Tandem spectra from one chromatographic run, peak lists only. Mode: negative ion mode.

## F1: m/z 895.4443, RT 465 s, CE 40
strong (>30%): 539.207 78.958
medium (5-30%): 803.435 511.210 495.216 493.199 437.291 436.284 214.939 187.892 171.896 155.902 140.010 139.906
weak (<5%): 501.413 334.794 184.878 170.888 97.856

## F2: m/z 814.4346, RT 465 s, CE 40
strong (>30%): 814.427 754.394 327.233 279.233 255.234 196.894 78.957
medium (5-30%): 746.522 725.084 708.777 567.560 453.967 307.265 283.244 179.892 152.995 141.959 118.077 115.920 114.948 99.924

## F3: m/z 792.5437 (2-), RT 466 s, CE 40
strong (>30%): 792.551 329.249 255.233
medium (5-30%): 732.559 480.308 331.256 330.253 285.258 283.260 282.252 281.248
weak (<5%): 1359.621 1068.174 491.020 421.233 301.215 267.232 224.068 168.042 144.175 140.010 130.092

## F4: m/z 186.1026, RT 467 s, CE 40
strong (>30%): 186.103
medium (5-30%): 170.072 145.076
weak (<5%): 178.841 166.991 158.892 142.897 116.995 99.924 86.064 70.060

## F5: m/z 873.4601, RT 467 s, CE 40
strong (>30%): 873.465 78.958
medium (5-30%): 670.256 283.265 277.809 196.895 180.899 179.891 172.954 152.994 116.927 115.919 99.924

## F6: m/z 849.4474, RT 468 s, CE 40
strong (>30%): 78.957
medium (5-30%): 849.446 831.439 789.399 762.522 505.209 504.207 434.277 433.273 328.237 327.234 298.283 297.280 283.265 240.242 239.239 198.892 197.895 196.895 179.891 152.995 99.924

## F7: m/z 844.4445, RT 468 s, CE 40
strong (>30%): 844.446 194.900 177.897 78.958
medium (5-30%): 830.940 826.438 800.352 784.402 699.505 500.209 361.118 283.265 280.173 279.233 239.239 178.905 139.964 113.925 97.930 96.959

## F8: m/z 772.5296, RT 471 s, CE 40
strong (>30%): 772.530 327.233 78.958
medium (5-30%): 763.849 678.499 504.043 462.300 329.250 283.244 168.892 140.010 59.012

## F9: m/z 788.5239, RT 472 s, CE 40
strong (>30%): 788.531 327.235 325.220 283.266 281.251 281.223 78.957
medium (5-30%): 728.576 418.263 221.253 196.037 152.995 140.011 109.850 84.886 71.950

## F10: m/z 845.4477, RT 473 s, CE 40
strong (>30%): 845.455 194.899 177.897 97.930 78.957
medium (5-30%): 827.447 813.992 785.410 501.210 113.925

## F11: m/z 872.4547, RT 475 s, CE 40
strong (>30%): 196.894 179.892 99.924 78.958
medium (5-30%): 872.455 854.453 812.415 528.219 503.098 401.249 392.173 374.761 283.164 265.253 233.176 180.899 141.959 116.927 115.919 114.948 110.979

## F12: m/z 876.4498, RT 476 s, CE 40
strong (>30%): 876.448 269.248 196.894 78.957
medium (5-30%): 858.439 816.411 532.215 438.155 391.155 389.258 180.900 179.892 152.994 141.959 115.919 99.924

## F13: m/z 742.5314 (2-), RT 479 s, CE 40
strong (>30%): 742.534 282.252 281.244 280.237 279.232
medium (5-30%): 283.254 255.233 140.010
weak (<5%): 1353.500 935.620 625.930 542.672 471.157 202.798 196.036 156.788 142.622 117.065 113.116

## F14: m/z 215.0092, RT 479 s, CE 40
strong (>30%): 215.010
medium (5-30%): 194.987 166.992 144.008 128.994 116.994
weak (<5%): 195.006 175.001 171.102 171.019 132.174 126.999 120.990 94.039 59.012 58.079

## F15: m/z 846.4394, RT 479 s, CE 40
strong (>30%): 846.441 196.894 179.891 78.958
medium (5-30%): 828.432 786.396 520.215 502.204 459.163 375.231 239.239 180.899 163.896 141.959 115.919 114.948 99.924
weak (<5%): 842.413 744.502 500.188 219.924 116.927

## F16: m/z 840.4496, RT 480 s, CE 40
strong (>30%): 780.554 303.233 269.249 78.957
medium (5-30%): 840.449 780.409 772.535 494.325 327.233 281.249 279.233 259.245 224.070 196.895 179.891 141.959 115.920 99.924
weak (<5%): 751.318 168.043 152.995 114.948

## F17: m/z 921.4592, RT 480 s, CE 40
strong (>30%): 565.221 78.958
medium (5-30%): 829.448 684.162 537.228 535.214 521.231 519.221 463.302 462.299 209.914 196.928 187.892 139.907

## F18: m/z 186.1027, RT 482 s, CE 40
strong (>30%): 186.103
medium (5-30%): 170.072 166.992 116.994
weak (<5%): 176.858 158.892 145.076 142.896 90.945 68.993

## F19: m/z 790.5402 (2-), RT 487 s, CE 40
strong (>30%): 790.542 730.541 329.249 281.248 267.233 255.233
medium (5-30%): 1224.596 890.783 740.917 478.296 327.234 307.265 303.233 283.244 241.219 140.011
weak (<5%): 114.368

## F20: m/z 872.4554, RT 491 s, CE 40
strong (>30%): 872.455 528.219 196.894 179.891 78.957
medium (5-30%): 854.450 812.410 546.231 401.247 265.253 180.899 141.959 116.927 115.919 114.948 99.924
weak (<5%): 868.424 545.225 544.217 219.924 177.913 152.994

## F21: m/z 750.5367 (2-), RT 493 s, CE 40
strong (>30%): 750.537 328.237
medium (5-30%): 440.304 439.302 329.239 327.234 285.250 284.247 283.242
weak (<5%): 1410.511 933.729 880.758 600.759 438.298 421.294 305.907 303.234 209.775 140.010

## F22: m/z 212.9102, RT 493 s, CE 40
strong (>30%): 118.923
medium (5-30%): 212.911 192.990 164.996 144.989 68.994
weak (<5%): 197.991 193.007 173.001 116.994 112.984

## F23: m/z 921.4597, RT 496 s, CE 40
strong (>30%): 565.225 78.957
medium (5-30%): 829.453 537.228 535.211 521.236 462.299 170.889 161.969

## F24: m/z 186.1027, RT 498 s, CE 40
strong (>30%): 186.103
medium (5-30%): 170.071 115.919 99.924
weak (<5%): 166.992 158.892 153.999 145.076 142.897 127.888 116.994 97.930

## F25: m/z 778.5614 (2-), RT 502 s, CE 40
strong (>30%): 718.542 329.249 255.233
weak (<5%): 1136.587 1052.076 480.311 466.330 327.233 303.232 269.249 168.043

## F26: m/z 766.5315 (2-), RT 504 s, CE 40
strong (>30%): 766.537 307.264 279.233
medium (5-30%): 331.255 330.252 329.250 302.220 256.237 255.233 140.010
weak (<5%): 1480.724 741.551 454.286 453.277 303.228 301.216 286.263 285.259 284.268 283.263 257.240 196.037

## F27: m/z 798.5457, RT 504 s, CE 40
strong (>30%): 798.549 327.233 283.243 78.958
medium (5-30%): 652.320 488.313 355.767 140.011 77.947 70.896 69.962

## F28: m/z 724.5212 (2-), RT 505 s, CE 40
strong (>30%): 724.521 304.236 303.233
medium (5-30%): 1057.532 503.654 438.289 437.284 305.239 265.504 196.038
weak (<5%): 1039.917 977.221 749.741 501.968 352.463 264.892 243.814 205.019 140.011

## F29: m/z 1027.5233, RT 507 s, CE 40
strong (>30%): 193.926 149.936 107.925 91.930 90.932 90.922
medium (5-30%): 671.478 192.928 146.922 109.941 93.946 89.924

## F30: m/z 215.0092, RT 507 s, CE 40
strong (>30%): 215.010
medium (5-30%): 195.007 194.987 166.992 144.008 128.994 116.994
weak (<5%): 175.001 147.006 126.998 99.004 92.994 76.039 57.033

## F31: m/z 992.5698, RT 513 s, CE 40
strong (>30%): 115.919
medium (5-30%): 158.974
weak (<5%): 348.226 116.927 99.924

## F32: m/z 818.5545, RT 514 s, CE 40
strong (>30%): 327.233 283.267
medium (5-30%): 508.341 283.243 224.069 168.042 78.958
weak (<5%): 229.196 59.013

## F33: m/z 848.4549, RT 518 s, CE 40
strong (>30%): 848.457 196.894 78.958
medium (5-30%): 830.453 788.414 751.945 452.291 195.928 179.891 141.959 99.924 70.061

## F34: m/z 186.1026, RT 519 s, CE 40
strong (>30%): 186.103
medium (5-30%): 170.072 166.992 145.076 142.897 116.994 99.924
weak (<5%): 158.892 131.135 118.132 99.089 97.930 55.978

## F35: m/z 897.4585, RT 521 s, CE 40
strong (>30%): 539.207 78.958
medium (5-30%): 843.390 805.459 712.985 628.569 511.212 495.217 493.204 491.184 376.442 180.041 155.901 139.907 130.933

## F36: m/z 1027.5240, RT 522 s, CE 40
strong (>30%): 193.926 149.936 107.925 91.930 90.932 90.922
medium (5-30%): 409.314 391.428 282.212 192.929 153.005 127.970 109.940 93.946 89.924 73.918

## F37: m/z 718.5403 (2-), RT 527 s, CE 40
strong (>30%): 718.542 255.233
weak (<5%): 480.310

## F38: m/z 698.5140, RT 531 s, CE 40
strong (>30%): 279.233
medium (5-30%): 698.515 436.288 255.235 78.957
weak (<5%): 655.849 418.275 309.859 196.037 173.905 165.806

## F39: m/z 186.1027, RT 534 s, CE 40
strong (>30%): 186.103
medium (5-30%): 170.072 145.076 116.995
weak (<5%): 166.992 158.891 150.122 142.897 115.919 100.056 92.994 82.928 70.056

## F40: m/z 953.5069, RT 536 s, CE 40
strong (>30%): 193.926 149.936 91.930 90.932 90.922
medium (5-30%): 652.738 358.986 327.332 199.148 192.928 147.921 109.941 107.925 89.924

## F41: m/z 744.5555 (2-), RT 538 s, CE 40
strong (>30%): 744.557 281.248 255.233
weak (<5%): 480.309 224.069 168.042

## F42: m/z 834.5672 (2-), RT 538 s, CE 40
strong (>30%): 834.566 327.234 283.265
medium (5-30%): 1662.247 1370.998 774.552 765.831 747.500 747.206 524.332 419.259 410.052 375.087 272.156 191.073 152.994
weak (<5%): 232.385

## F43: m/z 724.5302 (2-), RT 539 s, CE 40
strong (>30%): 724.530 303.232 279.233
medium (5-30%): 879.107 438.299 420.290 272.799 140.010
weak (<5%): 564.596 560.300 534.999 337.959 329.183 304.239 280.000 182.175 104.548

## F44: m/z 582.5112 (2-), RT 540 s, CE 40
strong (>30%): 536.505
medium (5-30%): 894.780 799.786 789.259 616.531 478.670 280.264 237.223 231.834 209.407 201.444 111.005 82.520

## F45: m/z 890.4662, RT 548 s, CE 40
strong (>30%): 890.466 283.265 196.894 99.924 78.958
medium (5-30%): 872.453 830.423 564.243 546.229 511.869 327.233 312.662 196.037 187.012 179.891 152.995 150.866 141.959 136.902 116.927 115.919 114.948

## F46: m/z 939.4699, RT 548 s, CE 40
strong (>30%): 583.235 78.957
medium (5-30%): 847.458 725.474 627.203 555.235 539.242 537.229 481.317 480.307 413.109 351.080 291.307 288.974 284.269 283.265 270.968 196.038 187.890 155.901

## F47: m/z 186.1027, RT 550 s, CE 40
strong (>30%): 186.103
medium (5-30%): 170.072 145.076 116.994
weak (<5%): 166.992 158.892 105.969 92.994

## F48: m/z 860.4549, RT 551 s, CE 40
strong (>30%): 860.458 196.895 179.892 99.924 78.957
medium (5-30%): 800.424 780.306 770.987 732.114 714.122 657.589 516.222 253.254 201.849

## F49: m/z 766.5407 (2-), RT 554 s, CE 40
strong (>30%): 766.541 331.265 255.234
medium (5-30%): 1299.510 868.689 453.095 452.279 444.935 196.038 140.011 118.357 117.860

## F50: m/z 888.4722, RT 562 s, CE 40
strong (>30%): 888.469 283.265 194.900 97.930 78.957
medium (5-30%): 870.462 828.434 683.286 544.233 363.430 348.302 314.814 299.026 275.945 196.038 177.897 152.994 139.964 113.925 96.959

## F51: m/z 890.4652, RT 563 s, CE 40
strong (>30%): 890.467 283.264 196.894 179.891 99.924 78.957
medium (5-30%): 872.452 830.422 546.229 196.037 180.899 152.995 141.959 115.919 114.948
weak (<5%): 588.184 564.239 463.155 419.257 222.934 178.883 116.927

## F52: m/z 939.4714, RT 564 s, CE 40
strong (>30%): 583.232 78.957
medium (5-30%): 847.460 782.051 679.910 555.236 539.243 481.309 480.309 450.983 309.307 283.263 196.037

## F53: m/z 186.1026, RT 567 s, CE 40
strong (>30%): 186.103
medium (5-30%): 170.071 116.995
weak (<5%): 145.076 125.840 125.096 92.995

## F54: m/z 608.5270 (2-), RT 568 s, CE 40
strong (>30%): 562.519 308.295
medium (5-30%): 430.502 357.050 235.207 165.628 160.455 142.603

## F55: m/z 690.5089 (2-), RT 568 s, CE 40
strong (>30%): 690.509 255.233
weak (<5%): 612.614 452.279 227.202 140.011

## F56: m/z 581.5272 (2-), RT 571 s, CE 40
strong (>30%): 775.219 682.673 361.286 96.593

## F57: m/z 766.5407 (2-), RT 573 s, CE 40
strong (>30%): 766.540 303.232 283.264
medium (5-30%): 1495.283 523.139 480.308 334.281 305.249 169.241 140.011 115.920
weak (<5%): 141.355 132.158

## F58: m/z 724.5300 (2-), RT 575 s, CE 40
strong (>30%): 724.531 305.248 279.233
medium (5-30%): 196.037 140.010 115.919
weak (<5%): 1064.415 834.390 728.122 720.527 707.270 462.301 373.007 369.971 200.237 174.816 167.574 133.209 128.422 125.237 121.316

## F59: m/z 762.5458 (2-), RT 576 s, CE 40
strong (>30%): 762.545 329.249 327.233
medium (5-30%): 452.314 450.303 283.243 255.234
weak (<5%): 789.869 243.196 178.184

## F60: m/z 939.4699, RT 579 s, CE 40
strong (>30%): 583.234 78.957
medium (5-30%): 847.450 681.628 555.237 539.243 537.223 283.267 196.038 117.039 70.103

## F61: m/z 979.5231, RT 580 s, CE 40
strong (>30%): 193.926 149.936 91.930 90.932 90.922
medium (5-30%): 930.590 538.883 477.414 197.988 192.928 188.217 109.941 107.925 105.919 93.946 89.924

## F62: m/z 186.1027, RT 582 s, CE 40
strong (>30%): 186.103
medium (5-30%): 170.072 158.892 116.995
weak (<5%): 166.992 145.076 142.897 97.930 92.994

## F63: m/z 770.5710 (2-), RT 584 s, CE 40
strong (>30%): 770.573 283.264 279.233
weak (<5%): 508.339 224.069 168.042

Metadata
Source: Mus musculus
Mass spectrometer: Thermo Q Exactive Plus Orbitrap
Genotype: Fgf21 floxed control (wild type)
Time: 3 days post-surgery
Material: heart
Method: negative ion mode, reversed phase C18
Treatment: sham surgery (control)
This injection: timepoint: 3 Days
Data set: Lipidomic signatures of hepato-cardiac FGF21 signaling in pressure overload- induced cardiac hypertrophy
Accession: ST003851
